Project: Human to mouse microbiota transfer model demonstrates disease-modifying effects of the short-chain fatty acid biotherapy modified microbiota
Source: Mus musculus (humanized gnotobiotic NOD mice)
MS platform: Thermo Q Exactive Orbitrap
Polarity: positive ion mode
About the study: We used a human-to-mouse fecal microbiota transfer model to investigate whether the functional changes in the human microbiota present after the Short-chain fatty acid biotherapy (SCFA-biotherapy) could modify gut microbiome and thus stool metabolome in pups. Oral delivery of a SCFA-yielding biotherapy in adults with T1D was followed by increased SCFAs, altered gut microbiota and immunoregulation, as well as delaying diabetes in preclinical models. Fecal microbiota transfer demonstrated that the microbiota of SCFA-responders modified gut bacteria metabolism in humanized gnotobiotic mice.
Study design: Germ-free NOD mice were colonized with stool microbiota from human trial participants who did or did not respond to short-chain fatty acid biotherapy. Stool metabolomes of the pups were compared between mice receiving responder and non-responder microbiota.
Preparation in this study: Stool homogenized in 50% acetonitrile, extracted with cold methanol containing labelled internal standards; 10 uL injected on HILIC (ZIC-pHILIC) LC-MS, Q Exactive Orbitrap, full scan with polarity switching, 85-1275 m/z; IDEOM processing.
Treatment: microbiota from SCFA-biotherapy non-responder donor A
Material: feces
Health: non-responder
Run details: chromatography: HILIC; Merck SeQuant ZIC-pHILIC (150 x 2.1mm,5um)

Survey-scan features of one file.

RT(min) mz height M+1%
9.35 441.1970 1.5e6 -
9.35 232.0611 1.3e6 -
9.35 366.2142 1.2e6 -
9.36 282.1200 5.8e6 -
9.36 172.1084 4.4e6 -
9.36 343.1503 4.2e6 -
9.36 291.1081 3.6e6 -
9.36 409.1721 2.9e6 -
9.36 275.0758 2.7e6 -
9.36 218.0927 2.1e6 -
9.36 354.2026 2.0e6 -
9.36 140.0709 1.3e6 -
9.38 386.1443 2.1e6 -
9.38 313.0901 2.0e6 -
9.38 305.1499 1.5e6 -
9.38 145.0498 1.3e6 -
9.38 161.0924 1.3e6 -
9.39 360.1654 6.1e6 25
9.39 253.0936 4.8e6 -
9.39 348.1648 1.7e6 -
9.41 278.0889 6.3e6 19
9.41 111.0441 5.3e6 -
9.41 158.0816 5.2e6 -
9.41 308.1349 4.2e6 -
9.41 293.1121 1.9e6 -
9.42 175.1082 2.9e6 -
9.42 309.0967 2.1e6 -
9.42 360.2133 2.0e6 -
9.42 267.1207 1.8e6 -
9.42 406.1711 1.5e6 -
9.42 365.1342 1.2e6 -
9.44 186.1132 2.1e6 -
9.44 382.2083 1.5e6 -
9.44 308.1499 1.2e6 -
9.45 225.1239 2.7e6 -
9.45 187.0720 2.5e6 -
9.45 227.1282 2.3e6 -
9.45 209.1181 1.5e6 -
9.45 408.1414 1.5e6 -
9.45 363.1547 1.4e6 -
